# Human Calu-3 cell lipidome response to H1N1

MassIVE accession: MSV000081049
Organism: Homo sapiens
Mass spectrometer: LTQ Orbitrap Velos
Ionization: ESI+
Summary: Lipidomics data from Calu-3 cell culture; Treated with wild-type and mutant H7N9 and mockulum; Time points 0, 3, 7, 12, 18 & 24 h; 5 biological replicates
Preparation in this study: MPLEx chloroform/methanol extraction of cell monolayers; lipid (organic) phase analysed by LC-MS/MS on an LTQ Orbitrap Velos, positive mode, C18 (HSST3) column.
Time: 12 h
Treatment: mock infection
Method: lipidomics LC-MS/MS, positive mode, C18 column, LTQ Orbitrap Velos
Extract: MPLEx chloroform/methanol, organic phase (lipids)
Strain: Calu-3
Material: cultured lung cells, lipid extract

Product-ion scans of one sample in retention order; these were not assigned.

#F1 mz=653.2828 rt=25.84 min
         mass    I(rel) [%]
     329.0972            10
     385.1596             4
     409.0634             7
     541.1573            36
     597.2199           100
     653.2825            80

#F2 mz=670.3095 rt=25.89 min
         mass    I(rel) [%]
     227.2253            15
     283.3314            22
     315.3739            12
     482.3431            12
     483.4344            17
     500.2199            14
     508.5214            17
     530.3245            14
     545.6903            26
     557.3616            15
     563.2180            15
     572.4993            27
     585.1097            40
     600.3632            12
     607.2028            15
     610.4810            25
     611.5365            17
     614.2315            63
     634.0986            22
     651.8343            20
     652.5480            73
     653.3979           100

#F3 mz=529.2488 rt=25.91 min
         mass    I(rel) [%]
     113.0415            87
     313.2915             6
     334.1829            11
     335.2900             7
     367.2906             8
     400.2813             8
     401.1430             7
     403.1597             5
     408.3552            32
     417.2405           100
     436.3862             7
     455.3576            12
     469.2846            67
     470.7750             6
     471.5357             7
     473.1871             9
     484.7929             7
     487.0869             5
     494.3236             6
     511.3681            65
     512.4158            20
     521.1191             7

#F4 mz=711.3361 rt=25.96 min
         mass    I(rel) [%]
     438.3417            19
     441.1499            22
     454.2384            50
     455.3644            26
     521.0430            19
     551.4606            29
     565.6063            46
     575.3110            18
     607.9182            39
     613.5781            38
     625.8325            19
     626.4573            66
     645.1766            33
     648.7280            23
     653.3925            77
     665.7491            20
     680.7336            20
     692.3516            33
     693.5316           100
     694.6014            31
     695.5162            26
     699.0402            34

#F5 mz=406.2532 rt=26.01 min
         mass    I(rel) [%]
     346.1597             1
     388.2910             1
     390.2455            12
     391.2933             7
     406.2532           100

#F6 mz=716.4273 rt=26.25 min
         mass    I(rel) [%]
     183.9183             5
     191.0889             8
     207.0574            53
     285.1472             8
     410.1424           100
     508.4663             7
     509.1371            13
     510.1979            23
     511.2188            10
     548.1100            59
     604.3199            16
     631.1290             5
     655.4609             5
     656.4771             7
     657.4023             6
     659.8199            10
     660.4650            43
     697.7549             5
     698.6062            10
     699.5768             5

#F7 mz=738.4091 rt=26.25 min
         mass    I(rel) [%]
     191.1427             2
     213.1248            14
     530.2609             2
     548.2724            25
     738.4087           100

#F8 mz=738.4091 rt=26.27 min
         mass    I(rel) [%]
     213.1012             5
     530.2708             5
     532.3097             6
     548.2537           100
     549.2523             6
     681.4647             4
     694.2999             4
     695.3855             7

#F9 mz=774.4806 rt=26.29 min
         mass    I(rel) [%]
     184.0283           100
     591.4684             5
     715.4009             5
     716.3564            23
     718.4261             6
     731.5344            11
     756.6034            15
     774.4895            49

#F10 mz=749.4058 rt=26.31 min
         mass    I(rel) [%]
     184.0203           100
     184.9918             9
     730.7115             4
     731.5410             9

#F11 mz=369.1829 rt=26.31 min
         mass    I(rel) [%]
     147.1170             7
     149.0450            23
     167.0555             6
     181.0262            47
     281.0513             8
     299.0620            10
     309.2103             2
     327.0783            11
     369.1828           100

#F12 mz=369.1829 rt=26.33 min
         mass    I(rel) [%]
     147.0254            15
     180.9878            10
     281.0305           100
     309.1983            12
     313.1369             5
     327.1366            20
     351.3406             9

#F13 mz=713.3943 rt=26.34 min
         mass    I(rel) [%]
     135.0805             7
     184.0732             8
     191.1428           100
     318.1451             7
     321.1835             8
     323.1979             9
     369.1819            16
     370.1858            28
     371.1885            19
     377.2468             6
     448.1732             7
     640.3371             6

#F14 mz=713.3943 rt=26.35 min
         mass    I(rel) [%]
     295.1457            13
     369.1346            11
     370.3234            14
     463.7206            13
     486.9580            12
     593.7939            13
     615.1224            12
     625.5590            15
     626.4653            10
     628.1442            26
     631.2854            17
     653.4871            69
     654.6381            48
     655.4196           100
     670.0980            12
     674.9178            12
     677.3590            16
     694.8888            51
     695.6150            36
     696.5052            84
     698.0774            14
     705.2516            12

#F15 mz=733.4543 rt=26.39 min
         mass    I(rel) [%]
     184.0731           100
     185.0765            16
     191.1429            11

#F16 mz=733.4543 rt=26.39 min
         mass    I(rel) [%]
     183.9874           100
     185.0905             6
     547.4062             6
     548.5711             9
     604.2894            17
     635.4999             4
     660.4075             9
     672.7457             4
     673.7300             4
     675.5105             5
     698.4763            27
     701.0779            11
     715.4504            26
     716.4045            78

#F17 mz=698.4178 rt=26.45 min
         mass    I(rel) [%]
     311.1406             9
     452.1865            17
     508.3216            42
     586.2968            12
     600.6202             8
     642.3462           100
     680.6225             7
     681.6287            19

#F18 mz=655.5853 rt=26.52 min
         mass    I(rel) [%]
     339.1960             8
     369.2389             9
     370.2820             4
     371.2271            10
     373.2755             5
     399.2995             7
     412.3602             4
     413.2912            11
     415.1430             6
     445.2828             4
     449.1544             7
     465.2604             6
     480.4024             9
     483.2506             5
     581.4247             6
     595.3088            17
     596.6112             4
     599.2725           100
     600.4361             6
     632.4648             5
     637.4229            29
     638.3250            14

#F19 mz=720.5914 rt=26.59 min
         mass    I(rel) [%]
     184.0338           100
     531.5585             5
     533.6038             4
     635.2059             9
     660.4844            10
     664.3888            18
     665.3624             7
     674.3074            11
     684.3237             9
     702.3948            33
     703.5739             8

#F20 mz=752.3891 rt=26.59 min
         mass    I(rel) [%]
     213.1248            11
     506.1904             5
     532.2049             7
     562.2521            34
     696.3260             4
     720.3978             9
     722.3416           100
     737.3609             4
     752.3877            74

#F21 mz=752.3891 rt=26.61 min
         mass    I(rel) [%]
     546.3163             6
     562.3280            92
     653.6088            14
     654.6395            11
     692.4216             6
     693.5892             5
     694.4790             4
     695.4335            15
     696.4235            32
     708.3214             6
     709.3743             7
     720.4686            23
     721.4404             4
     722.3611           100
     723.1447             4
     724.3546            13
     733.8378             5
     734.8656            22
     735.4874             8
     736.3314             9
     737.3986            55

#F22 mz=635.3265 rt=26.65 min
         mass    I(rel) [%]
     219.2101             8
     241.1719             9
     271.2468             5
     467.1937             6
     523.2335            18
     579.2830           100

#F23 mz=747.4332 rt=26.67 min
         mass    I(rel) [%]
     183.9990           100
     185.0633            18
     563.6672             6
     650.5428             4
     663.4840             5
     675.2957             6
     688.4086             7
     690.0299             5
     730.5457             7
     731.4391             6

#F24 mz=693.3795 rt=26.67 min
         mass    I(rel) [%]
     184.0731           100
     185.0768             9
     315.2277             7
     505.3488             5

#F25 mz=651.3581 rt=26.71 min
         mass    I(rel) [%]
     165.0309            52
     241.0622            14
     243.1141             7
     253.0986             6
     297.1246            21
     353.1874           100
     539.2316            20
     595.2938            38
     651.3557            12

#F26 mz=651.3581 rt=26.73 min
         mass    I(rel) [%]
     353.1942            11
     595.3310           100

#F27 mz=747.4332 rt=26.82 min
         mass    I(rel) [%]
     183.9977           100
     547.3528             5
     562.2092             6
     729.1865             7

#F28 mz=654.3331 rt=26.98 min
         mass    I(rel) [%]
     311.3026            22
     594.3958             7
     598.1306            12
     636.4464            12
     637.4382           100

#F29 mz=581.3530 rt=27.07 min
         mass    I(rel) [%]
     184.0958             6
     521.2559             6
     523.3422             6
     525.1550           100
     526.2618            12
     537.1342             6
     538.0521             6
     562.7905             5
     563.4335            19
     564.3771             6

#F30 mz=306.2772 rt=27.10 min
         mass    I(rel) [%]
      98.0326             2
     220.0952             6
     222.9766            11
     255.8703             2
     264.9872            20
     265.9421             3
     283.8639             3
     306.2766           100

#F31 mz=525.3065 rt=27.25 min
         mass    I(rel) [%]
     117.0045             9
     118.0797             7
     193.0521             5
     194.1577             6
     221.1033             6
     222.2021             8
     310.1513             5
     311.1400             6
     325.1809            13
     326.1884            34
     327.1801            29
     401.2561            15
     402.2387            58
     403.2161           100
     469.1119            15
     507.3308            16
     508.4248             8

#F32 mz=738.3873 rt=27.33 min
         mass    I(rel) [%]
     532.3639            40
     548.2354           100
     639.4636             6
     679.4882             5
     680.5912             6
     681.4496            16
     682.3633            62
     695.3445            11
     719.8131             6
     720.5352             6

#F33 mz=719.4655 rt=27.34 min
         mass    I(rel) [%]
     135.0806             6
     184.0731           100
     185.0767             9
     191.1428            47
     192.1461            33
     193.1492             8
     663.3256             5

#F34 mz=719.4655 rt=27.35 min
         mass    I(rel) [%]
     645.4088             6
     646.3892            19
     664.4131             7
     702.3983           100

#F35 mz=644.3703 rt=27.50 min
         mass    I(rel) [%]
     192.0853            12
     324.2085            16
     359.3958            16
     362.1107            28
     416.2408            16
     469.2056            23
     508.1386            14
     510.3266            22
     517.7544            19
     531.6992            21
     541.1664            14
     543.7051            39
     556.2137            15
     558.9567            14
     563.3731            19
     585.3822            20
     586.8478            29
     588.4519           100
     599.7391            32
     608.5508            14
     626.5847            47
     634.9923            47

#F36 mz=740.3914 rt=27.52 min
         mass    I(rel) [%]
      92.9643             1
     179.0844             1
     184.0740             2
     195.0053             1
     205.2396             1
     221.2273             1
     229.0984             5
     230.1005             3
     251.8620             1
     322.2526             1
     401.0435             1
     502.1374             1
     527.1886             1
     548.2502             4
     549.2543            11
     550.2539             9
     578.8293             1
     579.9075             1
     589.2299             1
     740.3912           100

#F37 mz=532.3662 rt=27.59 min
         mass    I(rel) [%]
     104.1072             4
     135.0806             7
     191.1427            54
     213.1247           100
     342.1422            11
     473.2997            15
     489.2946            17

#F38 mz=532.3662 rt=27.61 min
         mass    I(rel) [%]
     123.0125             6
     213.0782             5
     396.1767             8
     402.3184             5
     410.2655            40
     427.4363             5
     447.4149             7
     450.0584             6
     451.0548             4
     471.3272           100
     472.4987            19
     473.4228            54
     474.3868            15
     476.4239             5
     489.3999            55
     497.3977             4
     500.2895             5
     505.7202             5
     514.2784            45
     515.3522            89
     524.0163            16

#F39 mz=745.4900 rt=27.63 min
         mass    I(rel) [%]
     184.0090           100
     410.1748             6
     504.3753             7
     532.4478             6
     537.0163             5
     554.3560            21
     555.3285            69
     556.4185             4
     602.5132             6
     644.4144            14
     660.3019            14
     662.7085             6
     684.5964             6
     685.4651            24
     686.9667            11
     700.9771             9
     709.7208             6
     712.7839             4
     726.7111            10
     727.7139            26
     736.2627             4

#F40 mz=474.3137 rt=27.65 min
         mass    I(rel) [%]
     325.3377            23
     362.3002             8
     418.2391           100
     457.4119             6

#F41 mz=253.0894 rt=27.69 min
         mass    I(rel) [%]
     109.1171             6
     151.0985             6
     161.0490             6
     165.0834             7
     169.0607             5
     174.9800            12
     176.9930            20
     179.2043             7
     181.1656             4
     193.0218            48
     195.0481            63
     197.0624            12
     207.1193            17
     210.9695            96
     217.1436            23
     235.1308           100
     236.1517             6

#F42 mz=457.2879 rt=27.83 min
         mass    I(rel) [%]
     383.3031             5
     397.4106             6
     401.2445           100
     439.3738            14

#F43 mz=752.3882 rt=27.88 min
         mass    I(rel) [%]
     477.3406             4
     530.2708            71
     546.2284            11
     548.2700             4
     562.2875           100
     653.5653             5
     694.4172             7
     695.3936             9
     696.3717             8
     708.3990            55
     709.4175            26
     737.3647             4

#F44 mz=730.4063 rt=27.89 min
         mass    I(rel) [%]
     184.0975            10
     207.1684             7
     238.2897            11
     266.2758            35
     383.1914            27
     399.2585             6
     468.2541             5
     487.3196             5
     496.3439            44
     512.3224             4
     524.3286            41
     540.4292            30
     541.9609             5
     553.4207             5
     656.1614             8
     670.4796             9
     671.3956             9
     674.4747           100
     684.5403             5
     702.4779            53
     711.8953            11
     712.6124            19

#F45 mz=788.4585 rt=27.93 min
         mass    I(rel) [%]
     183.9955           100
     337.2338             6
     469.6766             6
     495.4455            31
     502.9794            15
     508.4122             5
     539.5210             5
     566.3961            17
     582.2075             5
     585.4133             6
     603.5232            61
     604.2616             7
     647.5209            10
     690.4987            13
     700.2753             8
     725.6676             6
     729.4816            20
     744.5203            10
     745.4976             9
     756.2244             5
     770.4867            64
     771.5245             9

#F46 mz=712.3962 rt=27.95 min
         mass    I(rel) [%]
     191.1763             5
     522.1525            17
     600.3079            13
     656.3967            26
     684.4276           100
     694.4669            10

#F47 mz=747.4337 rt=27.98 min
         mass    I(rel) [%]
     183.9895           100
     185.0126             7
     508.3884             7
     703.4468             4
     729.5094            10
     730.4596            13

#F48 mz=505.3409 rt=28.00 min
         mass    I(rel) [%]
     283.1487             9
     335.6778             9
     403.4117            11
     420.1085             6
     423.3748             7
     431.4489             9
     444.2269             6
     445.2384            18
     446.3058             9
     447.2104             8
     457.3572             7
     461.1338            17
     462.0493             8
     463.1511            16
     469.2760            11
     470.3335            11
     486.2317             9
     487.4399           100
     488.3154            82
     489.1819            16
     496.9019            91
     497.7871             9

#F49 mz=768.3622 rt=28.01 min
         mass    I(rel) [%]
     146.9820             4
     184.0733            60
     546.2375             6
     563.5410             3
     578.2269            13
     670.4784             3
     709.5157             5
     711.2886             4
     725.3427             5
     768.3611           100

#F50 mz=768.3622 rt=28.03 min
         mass    I(rel) [%]
     184.0594            21
     493.3852            10
     546.2572            65
     562.2507            13
     578.3333            38
     670.6669            15
     708.5311             4
     709.6464           100
     710.5269             5
     711.3693            15
     712.5121            10
     725.3300            18
     750.5735            14
     751.1842             5
     753.5383             5

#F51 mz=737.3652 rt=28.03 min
         mass    I(rel) [%]
     184.0731             5
     213.1247            14
     215.1037             4
     354.1058             4
     504.2100            32
     532.2414            43
     545.2493            11
     694.3458           100
     737.3561             5

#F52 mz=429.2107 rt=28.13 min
         mass    I(rel) [%]
      98.9843            38
     149.0448             2
     208.9531            21
     317.0852             7
     318.9224             3
     341.0183             3
     359.0286             5
     370.9627             3
     371.9581             2
     429.2102           100

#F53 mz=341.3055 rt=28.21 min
         mass    I(rel) [%]
      81.1165            10
      85.1063             6
     109.0519            19
     111.1025            11
     123.1254            16
     125.0189             5
     137.1270             9
     151.1758             9
     165.1571             5
     249.2534            16
     267.2339            52
     281.3297             8
     285.3009           100
     297.1109             4
     309.2492             4
     323.2415            19

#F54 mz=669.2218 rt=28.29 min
         mass    I(rel) [%]
     323.1842            17
     329.2044            21
     355.4286            10
     369.1465             9
     379.2923             9
     424.4346             8
     509.1902            12
     549.6147            13
     557.2007            20
     569.5613            13
     584.0572            11
     594.6956             9
     607.4208            14
     609.0684            45
     610.8834            14
     613.3477           100
     625.2555            25
     627.3379            10
     633.3002             9
     650.4762            28
     651.3933            49
     652.4280            13

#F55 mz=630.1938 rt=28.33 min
         mass    I(rel) [%]
     177.1931            13
     339.3178            11
     341.2360            30
     345.2666            20
     348.3303            10
     454.9724            12
     477.8069            21
     485.3472            12
     493.7797            12
     525.5453            42
     543.6054            52
     545.0161            12
     550.0632            11
     556.6008            17
     570.3644            12
     571.8128            10
     588.1049            18
     592.0261            10
     598.6383            16
     611.7906            15
     612.4451           100
     623.1579            26

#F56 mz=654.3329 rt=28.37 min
         mass    I(rel) [%]
     293.1754            11
     297.3401            13
     307.0150            16
     322.2877            11
     327.1592            11
     384.3362            12
     398.0543            18
     509.2057            11
     548.9069            26
     561.3758            14
     569.2085            45
     582.3594            13
     594.2374            33
     598.2712            32
     609.8950            12
     610.8478            25
     611.5972            14
     618.5258            25
     627.2436            21
     632.9877            13
     636.1859           100
     637.2846            90

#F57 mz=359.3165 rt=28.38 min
         mass    I(rel) [%]
     341.3233           100
     342.2358             4

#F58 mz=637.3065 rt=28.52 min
         mass    I(rel) [%]
     337.0233             6
     393.0862            16
     469.1173             5
     525.1798            41
     581.2426           100
     637.3046            17

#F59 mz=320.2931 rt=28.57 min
         mass    I(rel) [%]
      98.9839            24
      99.0969             8
     106.8549             7
     139.0363             8
     154.1460             9
     320.2921           100

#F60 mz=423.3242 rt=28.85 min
         mass    I(rel) [%]
     279.2206             5
     293.2510             6
     323.2398             7
     335.3525             5
     339.0585             6
     363.1406            15
     364.2469             7
     365.1218             5
     367.3030            22
     377.4117             7
     378.9317             8
     379.9038             6
     380.8736             5
     387.1018            11
     404.4486             4
     405.3280           100
     406.3320            19
     414.8137            29

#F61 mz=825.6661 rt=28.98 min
         mass    I(rel) [%]
     423.3163            54
     424.2937           100
     425.3138            56
     640.7333             5
     766.6876            11
     807.5156             8
     808.4924             4

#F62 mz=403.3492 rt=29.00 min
         mass    I(rel) [%]
     176.1665             5
     248.2415             4
     273.2593             4
     357.4000             6
     365.3176             7
     366.4301            22
     367.3614            64
     384.3612            39
     385.3641           100

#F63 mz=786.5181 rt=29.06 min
         mass    I(rel) [%]
     184.0626           100
     503.2581             8
     601.7446             6
     655.3920             5
     768.7987            20
     769.5919             8
